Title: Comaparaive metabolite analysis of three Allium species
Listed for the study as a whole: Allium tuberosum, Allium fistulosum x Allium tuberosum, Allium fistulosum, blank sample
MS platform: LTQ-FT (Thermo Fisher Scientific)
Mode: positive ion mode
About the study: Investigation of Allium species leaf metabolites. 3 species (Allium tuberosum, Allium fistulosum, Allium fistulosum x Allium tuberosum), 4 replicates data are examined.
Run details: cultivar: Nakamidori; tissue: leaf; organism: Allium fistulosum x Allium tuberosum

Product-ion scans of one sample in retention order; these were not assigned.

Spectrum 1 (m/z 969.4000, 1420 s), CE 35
627.1226	29
636.2174	239
645.1924	32
757.1853	88
771.1617	35
775.2572	96
789.1046	999
806.3055	34
807.1046	123
919.3380	37
933.3194	40
936.9622	61
950.6226	72
951.2929	321

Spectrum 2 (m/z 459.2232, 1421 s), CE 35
175.2221	431
288.1525	999
297.0284	285
303.0184	185
306.3154	527
393.0104	178
398.8898	410
416.3026	261
429.6691	197
431.1037	180
441.0659	308
441.8838	340
442.9328	827
443.9514	395

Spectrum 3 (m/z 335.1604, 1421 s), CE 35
164.1122	21
182.0250	999
303.1658	96
317.1425	21

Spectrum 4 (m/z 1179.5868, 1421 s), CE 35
626.5286	143
643.2848	308
672.3813	207
734.8011	145
829.9720	280
841.1210	260
845.0682	180
902.1062	260
1003.1299	609
1017.0613	616
1025.5529	239
1057.7721	101
1121.1127	764
1161.2979	999

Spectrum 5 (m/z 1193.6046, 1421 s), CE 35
430.3334	206
541.0553	911
543.3372	577
559.2959	102
723.1912	371
794.3478	122
875.3169	197
1031.2178	426
1045.0496	999

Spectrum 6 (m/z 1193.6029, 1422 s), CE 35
572.6759	653
577.4772	105
765.5826	369
789.3407	221
1047.1532	767
1101.1566	999
1149.0851	788
1150.5406	398
1157.2145	671
1175.0200	591
1175.6610	242

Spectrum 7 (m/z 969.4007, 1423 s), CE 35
492.0972	80
627.2484	36
636.2082	186
645.0433	171
757.2491	105
771.0351	37
775.3304	65
789.1376	999
806.6137	48
807.2649	175
919.1671	52
933.1712	43
937.1351	47
951.0542	338

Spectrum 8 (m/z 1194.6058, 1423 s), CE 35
561.9532	253
587.6161	350
705.5121	270
723.3822	235
739.1116	296
833.2045	323
883.7418	392
885.1803	251
995.0927	377
1031.1447	359
1039.4662	366
1105.2578	324
1121.6616	274
1141.9075	999

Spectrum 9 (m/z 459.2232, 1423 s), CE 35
175.1494	999
193.0031	203
211.0569	133
306.1901	152
377.8736	126
399.0779	154
414.1743	81
415.0665	125
418.2779	109
426.4223	102
441.3133	297
442.0457	300
442.9305	219
444.0956	191

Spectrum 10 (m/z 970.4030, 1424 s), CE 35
492.1226	185
493.2310	100
636.1590	203
645.1262	677
646.1549	198
757.1266	118
775.1191	143
789.1526	999
790.1506	447
807.0888	425
808.0552	211
937.2443	141
951.0916	590
952.1818	171

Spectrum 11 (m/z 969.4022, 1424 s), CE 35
492.2272	352
613.0681	86
627.2089	74
636.3643	166
645.1557	843
757.2913	128
775.2965	175
789.1735	999
806.5513	90
807.1650	515
919.1865	69
933.0463	57
937.1962	137
951.1379	301

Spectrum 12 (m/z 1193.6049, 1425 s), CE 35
560.1009	826
592.1716	999
885.2881	216
971.0079	699
1023.3517	180
1039.3158	399
1168.2616	774
1174.7627	626

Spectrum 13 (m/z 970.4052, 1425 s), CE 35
492.1288	466
493.1473	118
613.1133	153
636.2773	112
645.1365	999
646.2181	394
775.1049	149
789.1638	702
790.1694	396
807.0858	677
808.1257	249
937.2077	143
951.0738	365
952.2302	175

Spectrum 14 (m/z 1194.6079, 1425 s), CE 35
415.3546	370
475.2585	217
577.1879	999
723.3077	695
739.3318	470
764.8418	198
810.4404	321
818.5933	206
841.7322	238
885.1453	379
1014.3264	330
1069.2822	188
1100.1152	539
1121.4023	249

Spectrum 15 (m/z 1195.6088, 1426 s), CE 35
415.2989	482
416.2718	760
525.2275	321
578.0804	999
670.5288	499
723.6754	888
796.5576	381
850.5940	434
907.4521	456
947.3221	557
1121.7286	396
1143.5387	695
1159.7803	368
1163.5894	362

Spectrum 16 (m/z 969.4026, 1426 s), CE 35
369.2299	63
432.2214	56
492.2181	290
613.0362	179
636.3281	70
645.1924	999
757.1581	71
775.1856	128
789.2180	212
806.5735	106
807.2538	470
923.4293	78
937.2589	165
951.3127	177

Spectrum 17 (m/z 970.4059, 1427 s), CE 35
369.1698	29
432.2390	27
460.2067	35
480.2093	26
492.2072	299
613.1273	151
627.2014	20
636.2957	39
645.0724	999
775.1195	82
789.1857	199
806.9822	632
937.0950	98
951.1583	111

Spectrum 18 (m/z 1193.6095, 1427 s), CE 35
621.9479	197
714.4736	199
885.2693	581
909.5024	344
962.7252	627
978.2521	375
1013.6384	329
1025.0045	222
1031.4359	999
1132.5400	290
1157.4609	809
1163.5259	197
1164.7180	197
1175.4636	257

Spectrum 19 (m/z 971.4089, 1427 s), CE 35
492.2478	358
493.1964	407
494.1406	362
614.3071	138
615.3232	166
645.2047	347
646.1854	525
647.1243	999
791.0655	353
808.0828	178
809.0877	871
925.3741	168
939.3383	283
952.9610	176

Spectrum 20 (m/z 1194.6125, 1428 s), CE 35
415.1725	999
525.1831	174
559.2231	233
577.4448	397
654.9258	139
723.1370	387
738.9022	141
885.1899	499
1030.8344	517
1031.4702	165
1048.5116	158
1052.1382	152
1085.1760	180
1137.3655	256

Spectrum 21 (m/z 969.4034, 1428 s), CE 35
369.1857	75
460.1572	54
480.2266	39
492.1212	431
613.1943	223
645.0891	999
757.1904	43
775.2038	102
789.1901	116
806.5870	138
807.1887	436
923.3914	81
937.1862	165
951.2719	86

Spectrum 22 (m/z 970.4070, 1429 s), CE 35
369.1580	36
432.1941	38
460.1902	40
480.1855	29
492.1721	367
613.1837	178
645.1454	999
646.1362	39
775.1395	113
779.0460	26
789.1953	59
807.0036	643
937.1573	125
951.1880	78

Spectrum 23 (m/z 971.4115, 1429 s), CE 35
492.1337	354
493.1478	554
494.1340	474
614.1833	222
615.2479	278
645.1017	511
646.0930	886
647.1440	999
791.4235	254
807.8958	147
809.0776	742
925.4136	379
939.1620	222
953.3063	328

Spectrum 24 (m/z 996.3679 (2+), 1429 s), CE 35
645.1790	511
801.3337	110
807.0148	999
818.3005	135
828.1276	111
829.2627	200
833.3777	170
859.3002	135
860.2373	255
861.2797	971
915.0288	131
968.8784	165
1022.9204	187
1185.0619	326

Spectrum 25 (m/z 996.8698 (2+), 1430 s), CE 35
613.0925	57
645.0712	395
667.2181	55
775.1964	61
807.0687	999
818.2511	74
829.2728	263
833.9967	265
834.9869	88
861.0480	996
914.8867	106
968.9180	186
1022.9539	265
1185.0244	181

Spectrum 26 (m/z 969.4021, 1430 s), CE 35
369.3121	81
416.1098	58
432.3297	88
492.1294	564
613.1635	341
644.6379	146
645.2460	999
775.1152	103
789.1912	93
806.5297	143
807.1616	481
923.4825	127
937.2271	215
951.3464	90

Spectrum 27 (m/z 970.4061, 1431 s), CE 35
369.1731	28
416.3141	25
432.1967	36
448.2754	22
460.3112	47
480.2935	25
492.2026	333
613.1105	218
645.0922	999
775.1434	102
789.2176	43
807.0131	684
937.1245	127
951.2123	51

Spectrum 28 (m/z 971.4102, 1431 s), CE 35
492.3441	295
493.2734	318
494.2574	405
613.2130	132
615.0490	215
645.0879	237
646.0828	630
647.1990	999
777.2065	130
808.1651	194
809.1768	472
925.3926	303
939.1870	370
953.3403	150

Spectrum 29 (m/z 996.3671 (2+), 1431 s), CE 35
645.0789	453
801.3850	138
807.0128	999
808.0258	110
817.6189	246
827.0999	154
828.1289	270
833.6581	690
859.0479	459
860.0737	799
914.4771	210
969.1493	106
1022.0359	180
1183.5404	174

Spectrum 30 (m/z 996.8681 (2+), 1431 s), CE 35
492.1923	60
613.1274	79
645.0279	398
807.0129	999
818.0796	85
828.6106	87
829.2356	247
834.0922	401
861.0798	947
914.9661	132
968.9729	120
1022.3616	56
1023.0767	230
1185.0146	179

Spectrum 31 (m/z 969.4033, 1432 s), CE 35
369.3173	59
432.2758	72
448.2040	58
460.1797	72
492.1254	655
613.1169	271
644.5942	142
645.2299	999
775.3112	128
789.0975	55
807.1599	479
923.3860	94
937.2392	181
950.8253	36

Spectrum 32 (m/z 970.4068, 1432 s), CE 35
369.2435	31
416.2315	26
432.3173	27
460.2168	44
480.2204	24
492.1664	341
613.1555	222
645.0831	999
757.2816	27
775.0724	112
789.2245	45
806.9981	712
937.0677	124
951.1892	49

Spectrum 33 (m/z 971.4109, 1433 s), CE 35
371.2533	123
492.1727	494
493.2214	479
494.2812	366
615.2816	180
645.2162	330
646.1848	532
647.2094	999
776.8807	162
808.2390	312
809.0616	854
925.2840	237
939.1333	358
953.3809	278

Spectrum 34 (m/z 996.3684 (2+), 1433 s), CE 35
613.1612	71
645.1214	390
807.0020	999
818.1399	89
828.7275	146
829.3505	273
834.1044	428
860.2607	89
861.0802	816
914.7550	112
968.8987	169
1022.4381	71
1023.1182	225
1185.2115	122

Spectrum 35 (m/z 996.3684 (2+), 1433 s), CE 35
645.1446	422
667.0652	182
790.8185	161
801.3757	161
807.0431	999
810.1705	281
829.2279	183
834.4517	166
859.9801	143
861.0691	840
968.6196	274
969.3313	302
980.4897	145
1023.2662	168

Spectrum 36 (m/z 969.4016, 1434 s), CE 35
369.2351	39
432.2592	65
460.1022	127
492.1135	550
595.2661	35
613.1375	276
645.1817	999
757.2937	37
775.1135	122
789.0839	55
807.0551	544
923.4349	57
937.2392	187
951.1733	67

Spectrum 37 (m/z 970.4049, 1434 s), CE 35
369.2730	37
432.1898	34
460.1842	46
492.0865	327
613.1444	223
645.0819	999
757.1483	23
775.1454	114
778.9466	24
789.2037	52
807.0718	619
923.3792	30
937.1989	133
951.1902	71

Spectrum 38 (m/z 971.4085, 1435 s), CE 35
433.2561	180
492.1981	412
493.0690	668
494.1658	405
615.1478	199
645.1604	327
646.1472	800
647.1793	999
791.1348	236
808.0292	360
809.0994	862
925.3437	387
939.1035	598
953.2139	434

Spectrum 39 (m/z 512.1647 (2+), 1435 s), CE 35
349.6155	63
350.2504	313
422.0215	129
430.4663	270
431.0860	999
432.2618	35
434.0909	33
435.5334	22
451.2932	146
496.0557	30
667.2286	51
698.6403	159
699.2497	290
860.6851	24

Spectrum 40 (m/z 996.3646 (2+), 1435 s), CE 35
492.2748	57
613.1772	59
645.1084	427
807.0048	999
818.2168	84
829.1427	319
834.1047	390
835.1604	80
860.5149	154
861.1293	832
914.8251	78
968.9438	190
1023.0547	332
1185.1086	129

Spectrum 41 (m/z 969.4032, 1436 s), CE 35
369.2346	84
416.3081	85
432.3669	77
492.1985	510
613.1263	354
645.1564	999
757.0599	70
774.9626	79
789.4156	175
807.2559	417
915.2453	61
923.3517	119
937.2801	275
951.1815	265

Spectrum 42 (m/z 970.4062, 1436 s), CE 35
432.2238	49
492.1523	391
493.1906	42
613.1306	223
645.1019	999
646.1607	74
757.1783	48
775.1711	141
789.2257	154
807.0184	660
808.0767	48
919.2125	39
937.1418	140
951.1777	171

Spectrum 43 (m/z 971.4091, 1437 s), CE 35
492.0791	583
493.1381	652
614.2300	269
645.0212	675
646.1080	999
646.9533	497
776.1082	278
790.1604	360
808.0425	641
809.1423	692
924.3757	274
938.2248	384
952.0193	322
953.2097	396

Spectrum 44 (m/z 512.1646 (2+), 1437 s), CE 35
349.5229	88
350.1912	300
413.4883	45
422.0834	194
430.7858	999
450.9200	138
451.7922	69
482.1010	56
493.2289	57
493.8927	64
495.8548	90
666.7535	55
698.1219	57
699.1953	354

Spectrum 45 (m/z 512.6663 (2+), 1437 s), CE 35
349.6994	21
350.3040	335
422.0145	48
431.0931	999
432.4623	35
433.2538	22
434.2117	21
451.5193	77
496.0698	21
667.1608	51
698.5036	43
699.1241	310
700.1903	79

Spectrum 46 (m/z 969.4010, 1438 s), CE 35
492.2007	577
613.1962	306
644.4201	92
645.0829	999
753.1266	122
771.1406	79
775.1396	235
789.1815	557
806.9859	785
919.2949	95
923.2789	93
933.1112	130
937.3249	243
951.2646	566

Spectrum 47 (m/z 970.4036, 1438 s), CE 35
492.2231	511
493.2798	408
613.1309	345
614.2180	691
645.1708	598
646.1343	999
776.3531	402
789.4092	367
790.1295	895
806.7932	383
808.3149	756
924.4492	358
938.2664	656
952.4092	886

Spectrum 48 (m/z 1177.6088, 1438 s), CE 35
415.4739	555
541.1935	368
583.2084	406
670.1219	454
687.6390	520
695.3481	509
739.3355	402
865.4899	351
869.3672	783
885.1476	309
977.1367	238
1102.4972	319
1112.6978	350
1115.1813	999

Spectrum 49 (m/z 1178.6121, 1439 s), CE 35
415.3420	971
416.4470	283
445.5113	262
577.2416	999
580.4539	271
600.9290	251
687.3226	276
705.3488	338
723.2495	865
724.4722	290
869.1185	512
979.5420	364
1012.9834	274
1160.4719	315

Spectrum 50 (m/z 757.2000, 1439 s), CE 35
287.0883	493
309.1829	999
329.2516	222
349.1624	345
435.0331	191
449.0446	684
495.3465	211
553.8583	282
593.7011	231
594.8506	340
637.0406	259
667.0353	330
738.3425	479
739.2238	406

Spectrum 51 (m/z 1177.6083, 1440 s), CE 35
579.7275	607
781.2894	599
785.1849	879
787.5549	688
839.3813	724
857.6039	914
869.4712	851
971.2190	522
979.1816	912
984.1785	591
996.9741	662
1081.9116	825
1144.9805	999
1158.5249	599

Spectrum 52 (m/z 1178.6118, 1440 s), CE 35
415.2773	999
543.3902	260
576.9086	161
577.6168	259
687.2115	182
723.2358	559
739.2463	247
851.2430	159
869.3674	471
885.2924	322
997.2517	165
1030.9811	203
1123.1858	205
1141.4156	163

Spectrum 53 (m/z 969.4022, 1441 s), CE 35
492.1515	286
613.1874	179
645.0917	833
753.2410	167
757.2299	143
775.3544	250
789.1047	878
806.4662	225
807.2194	784
915.1292	153
919.2739	205
933.3026	176
937.3710	265
951.1426	999

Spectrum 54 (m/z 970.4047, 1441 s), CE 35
492.2103	393
493.1923	289
613.4016	353
646.1032	663
758.1738	348
776.2939	391
789.3006	313
790.1010	527
807.7491	604
808.4372	383
920.5002	402
934.1856	250
938.3596	873
952.1916	999

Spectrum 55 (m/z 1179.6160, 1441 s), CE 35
414.9392	405
488.5865	442
678.9125	376
725.2737	562
799.6746	311
810.8396	334
837.3267	563
891.6437	355
912.6321	293
997.3107	423
1053.9116	881
1111.4814	999
1116.3494	330
1144.8228	778

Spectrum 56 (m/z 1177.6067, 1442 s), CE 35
383.4204	360
723.1249	923
762.6370	178
813.0408	353
931.6537	999
1084.6857	269
1139.6823	428
1145.3896	284

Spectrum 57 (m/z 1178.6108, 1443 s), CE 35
397.3476	302
415.4076	865
561.3693	370
577.2523	802
723.2466	999
739.2819	218
835.0397	169
869.2435	367
885.4265	225
961.3647	182
977.4913	151
995.4634	207
1014.9846	152
1141.6509	169

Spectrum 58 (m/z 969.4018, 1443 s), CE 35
492.1265	235
613.2187	253
645.0897	824
753.2547	127
757.2318	132
775.2219	556
789.2281	622
806.4858	146
807.2491	999
919.2375	299
933.3322	121
936.6572	87
937.2809	481
951.0873	623

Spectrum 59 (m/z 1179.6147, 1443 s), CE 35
658.5081	228
739.3179	240
837.3756	211
841.2081	307
853.6129	231
887.6495	464
944.5914	272
972.2844	693
999.0259	528
1007.6443	185
1017.1991	248
1139.6172	999
1143.1033	298
1147.2856	435

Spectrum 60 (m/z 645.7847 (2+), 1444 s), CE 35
209.1104	167
418.1937	132
436.3152	132
480.3183	113
483.8285	123
491.1289	226
492.2131	418
523.1430	320
524.1815	373
564.5502	160
613.1089	999
614.1862	148
627.1666	519
628.2641	232
